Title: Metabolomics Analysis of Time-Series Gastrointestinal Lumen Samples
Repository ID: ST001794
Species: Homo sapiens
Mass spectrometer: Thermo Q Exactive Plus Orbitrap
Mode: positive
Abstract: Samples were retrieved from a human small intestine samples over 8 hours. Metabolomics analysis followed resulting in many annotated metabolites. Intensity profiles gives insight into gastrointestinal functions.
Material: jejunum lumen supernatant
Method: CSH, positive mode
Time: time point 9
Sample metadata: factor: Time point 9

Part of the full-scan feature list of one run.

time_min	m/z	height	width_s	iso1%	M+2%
1.98	166.098	1.1e5	24	-	-
1.98	450.323	1.0e5	3	-	-
1.98	329.270	3.1e5	3	10	-
1.98	214.030	2.9e5	4	-	-
1.98	346.297	1.9e5	3	11	-
1.98	439.305	1.4e5	4	-	-
1.98	413.223	1.4e5	3	-	-
1.98	679.515	1.1e5	2	-	-
1.99	481.210	1.3e5	3	-	-
2.00	462.381	1.4e5	4	-	-
2.02	420.313	2.8e5	3	23	-
2.02	460.271	1.5e5	38	-	-
2.02	441.242	1.2e5	2	-	-
2.03	546.356	1.4e5	5	-	-
2.04	536.382	1.8e5	3	29	-
2.05	541.337	1.6e5	4	35	-
2.05	334.333	2.1e5	15	-	-
2.05	379.306	1.0e5	3	-	-
2.06	306.301	1.6e5	14	-	-
2.06	285.223	1.5e5	6	21	-
2.06	352.323	1.4e5	4	-	-
2.06	213.229	1.1e5	7	-	-
2.06	214.958	1.1e5	10	-	-
2.07	278.894	2.2e5	21	-	-
2.07	214.110	2.0e5	22	-	-
2.07	139.124	5.3e5	21	-	-
2.07	194.118	4.4e5	69	-	-
2.07	214.151	3.1e5	9	-	-
2.07	214.071	2.8e5	16	-	-
2.07	311.258	1.0e5	9	-	-
2.08	289.275	1.5e5	12	-	-
2.10	360.364	1.5e5	3	-	-
2.10	403.355	1.1e5	3	-	-
2.10	214.035	5.3e5	8	-	-
2.10	482.326	2.4e5	4	35	-
2.10	356.317	1.4e5	3	-	-
2.11	439.238	3.4e5	3	20	-
2.11	575.214	1.9e5	3	-	-
2.11	214.068	1.2e5	7	-	-
2.11	445.255	1.2e5	3	-	-
2.11	198.179	1.0e5	2	-	-
2.12	762.609	6.9e5	2	51	-
2.12	372.312	6.0e5	3	23	-
2.12	263.238	5.3e5	3	22	-
2.12	393.242	5.2e5	4	20	-
2.12	337.275	4.2e5	3	21	-
2.12	507.226	3.4e5	3	30	-
2.12	171.150	2.7e5	10	-	-
2.12	738.535	1.9e5	2	-	-
2.12	245.227	1.7e5	2	-	-
2.12	400.344	1.7e5	2	-	-
2.12	761.612	1.5e5	2	-	-
2.12	497.197	1.2e5	2	-	-
2.12	775.604	1.1e5	2	-	-
2.13	135.102	6.8e5	4	-	-
2.13	214.145	3.9e5	3	-	-
2.13	368.354	3.1e5	4	24	-
2.14	196.181	1.7e5	26	-	-
2.14	396.312	2.4e5	3	28	-
2.14	379.286	1.4e5	3	-	-
2.15	288.923	5.6e5	43	-	-
2.15	356.911	2.3e5	24	-	-
2.15	417.242	2.3e5	2	-	-
2.15	362.928	1.0e5	9	-	-
2.16	220.935	3.2e5	43	-	-
2.16	424.898	1.4e5	5	-	-
2.16	214.117	1.2e5	8	-	-
2.17	300.291	1.2e5	4	-	-
2.18	214.032	4.9e5	2	-	-
2.18	403.355	4.1e5	3	-	-
2.19	305.249	1.3e5	3	-	-
2.20	407.271	2.4e5	3	35	-
2.20	492.355	1.7e5	3	-	-
2.20	379.240	1.6e5	3	-	-
2.20	469.279	1.3e5	2	-	-
2.20	214.113	1.2e5	4	-	-
2.21	506.364	1.2e5	3	44	-
2.21	438.300	1.1e5	4	-	-
2.21	464.324	1.1e5	3	-	-
2.21	529.208	1.0e5	3	-	-
2.22	245.227	7.0e5	3	21	-
2.22	131.094	6.0e5	3	-	-
2.22	614.343	5.2e5	4	25	-
2.22	507.227	4.1e5	4	32	-
2.22	131.341	2.7e5	3	-	-
2.22	524.595	2.5e5	3	-	-
2.22	604.314	2.4e5	2	-	-
2.22	575.214	2.1e5	4	24	-
2.22	793.517	1.8e5	2	-	-
2.22	562.330	1.8e5	2	-	-
2.22	1047.740	1.7e5	1	-	-
2.22	398.309	1.5e5	4	-	-
2.22	543.347	1.5e5	2	-	-
2.22	608.326	1.4e5	2	-	-
2.22	682.330	1.4e5	4	54	-
2.22	197.168	1.0e5	10	-	-
2.22	676.313	1.0e5	4	-	-
2.23	761.514	7.1e5	3	47	16
2.23	393.242	4.9e5	5	28	-
2.23	439.238	4.6e5	4	28	-
2.23	761.614	4.1e5	3	-	-
2.23	214.144	4.0e5	4	-	-
2.23	236.169	3.7e5	6	-	-
2.23	142.004	3.4e5	27	-	-
2.23	733.580	2.7e5	2	-	-
2.23	738.535	2.7e5	5	-	-
2.23	442.354	2.1e5	5	-	-
2.23	760.517	1.8e5	2	-	-
2.23	131.345	1.6e5	3	-	-
2.23	435.226	1.3e5	3	-	-
2.23	804.655	1.3e5	3	-	-
2.23	138.092	1.1e5	8	-	-
2.23	486.380	1.0e5	4	-	-
2.24	429.334	3.4e5	3	28	-
2.24	398.328	2.5e5	7	24	-
2.24	140.069	1.6e5	4	-	-
2.24	635.942	1.5e5	2	-	-
2.24	241.175	1.1e5	6	-	-
2.24	451.316	4.8e5	4	31	-
2.24	474.392	2.9e5	3	40	-
2.25	196.181	1.7e5	16	-	-
2.26	426.359	1.1e5	5	-	-
2.26	228.197	1.1e5	2	-	-
2.27	214.148	5.4e5	29	-	-
2.27	214.151	3.7e5	7	-	-
2.28	504.308	5.6e5	3	24	-
2.28	526.290	3.7e5	4	20	-
2.28	385.168	2.1e5	3	-	-
2.28	453.155	1.5e5	4	-	-
2.29	437.347	1.2e5	11	-	-
2.29	521.143	1.2e5	3	-	-
2.29	159.027	1.1e5	12	-	-
2.30	214.034	5.2e5	13	-	-
2.30	214.068	1.3e5	11	-	-
2.30	594.278	1.0e5	3	-	-
2.32	432.370	6.6e5	4	19	-
2.32	460.401	1.6e5	4	-	-
2.33	361.367	2.0e5	4	-	-
2.34	242.122	1.7e5	37	-	-
2.35	403.355	3.4e5	3	30	-
2.37	135.102	5.8e5	8	-	-
2.37	404.339	3.0e5	3	25	-
2.37	198.177	2.2e5	8	-	-
2.37	376.308	2.1e5	3	-	-
2.37	359.280	1.5e5	3	35	-
2.37	381.263	1.4e5	3	-	-
2.37	358.369	2.3e5	3	23	-
2.37	467.290	1.1e5	3	-	-
2.38	429.334	6.8e5	3	21	-
2.38	474.392	4.2e5	3	29	-
2.39	550.389	3.3e5	4	31	-
2.39	370.299	3.0e5	3	20	-
2.39	256.264	2.5e5	3	-	-
2.39	326.307	1.2e5	4	-	-
2.39	152.948	1.0e5	9	-	-
2.40	214.030	3.6e5	9	-	-
2.40	420.334	1.4e5	4	-	-
2.41	381.241	1.4e5	2	-	-
2.43	428.375	2.8e5	4	10	-
2.43	125.108	1.6e5	19	-	-
2.43	214.119	1.0e5	8	-	-
2.44	626.429	3.9e5	3	40	-
2.44	198.194	1.2e5	19	-	-
2.45	214.146	4.7e5	5	-	-
2.45	369.385	1.9e5	4	30	-
2.46	214.036	4.2e5	7	-	-
2.46	214.113	1.4e5	14	-	-
2.48	288.923	5.8e5	26	-	-
2.48	270.280	3.3e5	3	20	-
2.48	188.055	2.1e5	28	-	-
2.48	416.375	1.5e5	5	-	-
2.49	346.882	1.4e5	16	-	-
2.49	504.391	1.2e5	3	-	-
2.49	481.316	1.0e5	3	-	-
2.49	252.047	1.5e5	9	-	-
2.49	414.870	1.1e5	9	-	-
2.49	398.899	1.0e5	7	-	-
2.50	278.894	2.0e5	17	-	-
2.50	196.162	1.4e5	24	-	-
2.50	318.242	1.0e5	11	-	-
2.52	220.935	3.5e5	26	-	-
2.52	403.283	2.3e5	3	14	-
2.52	424.898	1.2e5	15	-	-
2.53	214.036	4.1e5	2	-	-
2.53	356.911	2.6e5	17	-	-
2.53	302.307	1.0e5	9	-	-
2.54	413.268	1.7e5	17	-	-
2.54	362.928	1.5e5	16	-	-
2.55	214.957	1.3e5	5	-	-
2.55	214.068	1.2e5	8	-	-
2.55	213.229	1.2e5	4	-	-
2.55	337.309	1.7e5	3	-	-
2.56	312.364	1.4e5	3	-	-
2.57	388.343	1.3e5	4	-	-
2.58	135.102	6.1e5	5	-	-
2.58	435.183	1.2e5	3	-	-
2.59	282.280	2.8e5	3	-	-
2.59	373.213	2.7e5	3	30	-
2.59	441.201	2.3e5	3	13	-
2.59	346.275	1.8e5	3	-	-
2.59	509.188	1.1e5	3	-	-
2.60	214.150	4.3e5	5	-	-
2.60	214.064	1.2e5	4	-	-
2.60	492.406	1.2e5	4	-	-
2.60	158.035	1.1e5	6	-	-
2.60	466.331	6.6e5	3	23	-
2.60	404.296	3.2e5	3	25	-
2.60	343.333	1.9e5	5	-	-
2.60	196.181	1.7e5	17	-	-
2.60	682.366	1.6e5	2	-	-
2.60	198.197	1.3e5	32	-	-
2.60	497.143	1.3e5	3	-	-
2.61	376.320	1.2e5	2	-	-
2.61	429.155	1.1e5	4	-	-
2.62	354.338	2.5e5	3	23	-
2.62	399.396	2.3e5	4	26	-
2.62	412.344	1.4e5	10	-	-
2.63	138.128	1.1e5	17	-	-
2.64	252.047	1.0e5	5	-	-
2.65	226.952	4.9e5	27	-	-
2.65	462.392	1.4e5	4	-	-
2.65	439.316	3.7e5	3	25	-
2.65	164.931	1.0e5	27	-	-
2.66	135.102	5.8e5	2	-	-
2.66	216.924	2.2e5	9	-	-
2.66	158.965	1.2e5	26	-	-
2.66	424.898	1.1e5	6	-	-
2.67	346.882	1.2e5	7	-	-
2.68	695.395	4.2e5	3	47	15
2.68	369.242	2.3e5	2	-	-
2.68	214.068	1.9e5	5	-	-
2.68	214.117	1.5e5	4	-	-
2.68	593.278	1.3e5	3	-	-
2.68	159.027	1.1e5	12	-	-
2.69	683.546	2.4e5	2	26	-
2.69	483.226	1.4e5	3	-	-
2.69	702.497	6.3e5	3	47	16
2.69	331.286	2.8e5	3	29	-
2.69	313.275	1.4e5	2	-	-
2.69	415.238	1.4e5	3	-	-
2.69	348.312	1.2e5	3	-	-
2.69	421.255	1.0e5	3	-	-
2.70	214.109	2.1e5	21	-	-
2.70	709.563	1.5e5	2	-	-
2.71	717.548	2.3e5	2	-	-
2.71	437.347	1.4e5	6	-	-
2.72	214.071	2.5e5	28	-	-
2.72	441.254	5.0e5	5	21	-
2.72	509.242	4.4e5	5	27	-
2.72	538.389	2.5e5	5	-	-
2.73	765.645	3.3e5	4	-	-
2.73	214.030	2.9e5	6	-	-
2.73	447.272	2.4e5	4	14	-
2.73	808.687	2.0e5	4	-	-
2.73	1464.139	2.0e5	4	100	49
2.73	283.265	1.5e5	3	-	-
2.73	402.360	1.4e5	3	-	-
2.73	703.572	1.2e5	2	-	-
2.74	236.169	5.7e5	4	-	-
2.74	140.069	3.8e5	3	-	-
2.74	759.538	2.9e5	3	46	-
2.74	797.549	2.5e5	3	56	-
2.74	496.342	2.4e5	3	-	-
2.74	247.243	2.3e5	3	-	-
2.74	417.200	2.1e5	4	21	-
2.74	349.213	1.8e5	4	19	-
2.74	721.582	1.7e5	2	56	-
2.74	765.546	1.7e5	3	67	-
2.74	1107.846	1.3e5	4	95	-
2.74	699.490	1.2e5	2	-	-
2.74	767.477	1.2e5	3	-	-
2.74	822.703	1.1e5	4	-	-
2.75	641.427	1.3e5	2	-	-
2.75	809.690	1.0e5	4	-	-
2.76	414.323	3.2e5	4	31	-
2.76	499.213	1.1e5	5	-	-
2.77	442.355	1.8e5	2	-	-
2.78	349.275	3.6e5	4	22	-
2.78	577.230	1.5e5	6	-	-
2.78	362.928	1.6e5	3	-	-
2.78	437.347	1.5e5	5	-	-
2.78	430.916	1.1e5	3	-	-
2.79	214.151	4.2e5	15	-	-
2.79	214.037	3.7e5	12	-	-
2.79	220.935	2.8e5	3	-	-
2.79	346.883	1.1e5	3	-	-
2.79	496.422	1.0e5	2	-	-
2.80	288.923	5.2e5	4	-	-
2.80	413.268	2.1e5	4	27	-
2.80	356.911	2.1e5	3	-	-
2.80	278.894	2.0e5	3	-	-
2.80	216.924	1.8e5	5	-	-
2.80	424.898	1.0e5	3	-	-
2.81	226.952	4.9e5	5	-	-
2.81	418.312	2.6e5	3	34	-
2.81	434.019	1.1e5	1	-	-
2.81	214.065	1.0e5	9	-	-
2.81	352.899	1.0e5	3	-	-
2.81	436.344	5.5e5	5	-	-
2.81	214.117	1.1e5	2	-	-
2.82	341.318	1.4e5	5	-	-
2.83	151.097	2.2e5	73	-	-
2.83	478.391	1.5e5	5	-	-
2.83	198.197	1.3e5	4	-	-
2.83	241.175	1.2e5	3	-	-
2.83	505.230	1.0e5	2	-	-
2.84	236.169	6.1e5	6	-	-
2.84	441.254	5.1e5	6	28	-
2.84	149.024	4.0e5	11	-	-
2.84	496.342	2.1e5	4	-	-
2.84	515.258	1.6e5	2	-	-
2.84	336.252	1.3e5	2	-	-
2.84	302.142	1.2e5	4	-	-
2.84	675.491	1.8e5	2	-	-
2.84	214.113	1.7e5	12	-	-
2.85	787.520	6.4e5	2	47	39
2.85	437.242	4.4e5	4	-	-
2.85	759.538	3.6e5	3	65	-
2.85	493.327	3.3e5	2	-	-
2.85	363.309	3.2e5	2	-	-
2.85	411.221	3.0e5	2	-	-
2.85	471.345	2.9e5	3	24	-
2.85	1031.785	2.4e5	2	-	-
2.85	781.520	2.1e5	3	-	-
2.85	439.239	1.7e5	2	-	-
2.85	442.371	1.6e5	4	-	-
2.85	703.572	1.5e5	2	-	-
2.85	681.508	1.5e5	3	-	-
2.85	185.888	1.4e5	2	-	-
2.85	461.324	1.4e5	4	-	-
2.86	1121.842	3.7e5	3	76	-
2.87	218.152	1.8e5	2	-	-
2.87	304.181	1.5e5	4	-	-
2.87	159.027	1.2e5	17	-	-
2.87	142.004	3.6e5	38	-	-
2.87	298.275	1.9e5	5	-	-
2.87	353.343	1.5e5	2	-	-
2.87	256.228	1.4e5	2	-	-
2.87	237.077	1.4e5	3	-	-
2.88	214.033	5.9e5	24	-	-
2.88	196.181	1.7e5	10	-	-
2.89	139.124	5.3e5	13	-	-
2.89	402.360	3.8e5	5	-	-
2.89	765.646	2.1e5	2	-	-
2.89	515.259	1.8e5	2	-	-
2.89	808.688	1.4e5	5	-	-
2.89	678.474	1.3e5	3	-	-
2.89	143.155	1.1e5	2	-	-
2.89	400.324	1.1e5	2	-	-
2.90	509.242	3.7e5	2	-	-
2.90	214.110	2.3e5	9	-	-
2.91	577.230	2.1e5	2	-	-
2.91	244.192	6.2e5	3	-	-
2.91	459.418	5.0e5	3	30	-
2.91	209.155	4.4e5	3	16	-
2.91	208.171	3.9e5	3	-	-
2.91	173.133	2.8e5	3	-	-
2.91	227.213	2.6e5	3	-	-
2.91	417.370	2.4e5	2	-	-
2.91	191.144	2.3e5	3	-	-
2.91	175.149	1.9e5	3	-	-
2.91	163.149	1.6e5	2	-	-
2.91	445.402	1.1e5	2	-	-
2.92	444.381	4.0e5	2	33	-
2.92	424.284	3.2e5	2	-	-
2.92	193.160	2.3e5	3	-	-
2.92	211.171	2.1e5	3	-	-
2.92	266.174	1.3e5	2	-	-
2.92	236.163	1.2e5	2	-	-
2.93	139.124	5.2e5	3	-	-
2.93	554.178	1.6e5	3	48	46
2.93	196.180	1.6e5	9	-	-
2.93	346.882	1.1e5	8	-	-
2.94	284.296	1.1e5	2	-	-
2.97	288.923	5.3e5	10	-	-
2.97	187.058	1.7e5	18	-	-
2.97	415.213	1.2e5	13	-	-
2.97	356.911	2.3e5	9	-	-
2.97	278.894	2.0e5	9	-	-
2.97	711.578	1.9e5	2	-	-
2.97	196.181	1.7e5	12	-	-
2.97	345.301	1.7e5	2	-	-
2.97	327.291	1.3e5	2	-	-
2.97	497.242	1.2e5	2	-	-
2.97	239.226	1.1e5	3	-	-
2.98	456.349	1.6e5	2	-	-
2.98	424.898	1.2e5	8	-	-
2.98	383.257	1.2e5	3	-	-
2.99	214.068	1.6e5	11	-	-
2.99	352.899	1.4e5	8	-	-
2.99	580.366	1.2e5	2	-	-
2.99	164.931	1.1e5	8	-	-
2.99	214.116	1.1e5	3	-	-
3.00	138.128	1.3e5	6	-	-
3.00	214.143	2.0e5	3	-	-
3.00	716.476	1.3e5	2	-	-
3.01	523.326	6.4e5	2	30	-
3.01	588.449	3.6e5	2	-	-
3.01	216.924	3.4e5	10	-	-
3.01	602.465	1.9e5	2	-	-
